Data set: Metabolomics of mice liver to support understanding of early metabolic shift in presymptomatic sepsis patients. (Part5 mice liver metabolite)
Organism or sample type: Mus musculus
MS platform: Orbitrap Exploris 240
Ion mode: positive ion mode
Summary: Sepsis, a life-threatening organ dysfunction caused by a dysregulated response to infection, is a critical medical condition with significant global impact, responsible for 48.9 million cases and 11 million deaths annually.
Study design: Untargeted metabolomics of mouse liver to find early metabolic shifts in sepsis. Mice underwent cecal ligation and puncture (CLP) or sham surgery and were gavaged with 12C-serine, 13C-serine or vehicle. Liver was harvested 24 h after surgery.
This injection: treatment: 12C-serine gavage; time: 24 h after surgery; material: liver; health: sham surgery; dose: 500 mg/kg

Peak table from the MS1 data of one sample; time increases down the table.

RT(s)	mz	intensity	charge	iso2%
379	358.207	5.7e5	-	-
379	876.714	5.4e5	-	-
379	859.525	5.3e5	-	-
379	665.178	4.4e5	-	-
379	868.229	4.2e5	-	-
379	346.714	3.8e5	-	-
379	95.888	3.7e5	-	-
379	227.175	3.6e5	-	-
379	717.907	3.2e5	-	-
379	509.297	2.3e5	-	-
379	483.315	2.1e6	-	-
379	72.081	1.8e6	-	-
379	534.262	1.7e6	2	-
379	505.620	1.0e6	3	-
379	441.788	9.9e5	2	-
379	629.674	7.9e5	3	-
379	330.142	6.9e5	-	-
379	185.165	6.3e5	-	-
379	132.102	5.7e5	-	-
379	566.336	5.1e5	-	-
379	389.235	4.9e5	-	-
379	830.968	4.8e5	-	-
379	554.313	4.7e5	-	-
379	758.428	3.6e5	-	-
379	665.384	3.6e5	-	-
379	819.946	3.0e5	-	-
379	832.774	2.8e5	-	-
379	373.245	2.8e5	-	-
379	169.086	1.9e5	-	-
380	295.165	1.4e6	-	-
380	642.316	1.2e6	2	-
380	704.796	1.1e6	-	-
380	612.845	1.0e6	-	-
380	704.996	9.3e5	-	-
380	289.116	9.2e5	-	-
380	470.334	7.6e5	-	-
380	546.965	7.4e5	3	-
380	235.670	7.4e5	-	-
380	592.841	7.2e5	2	-
380	880.743	7.0e5	-	-
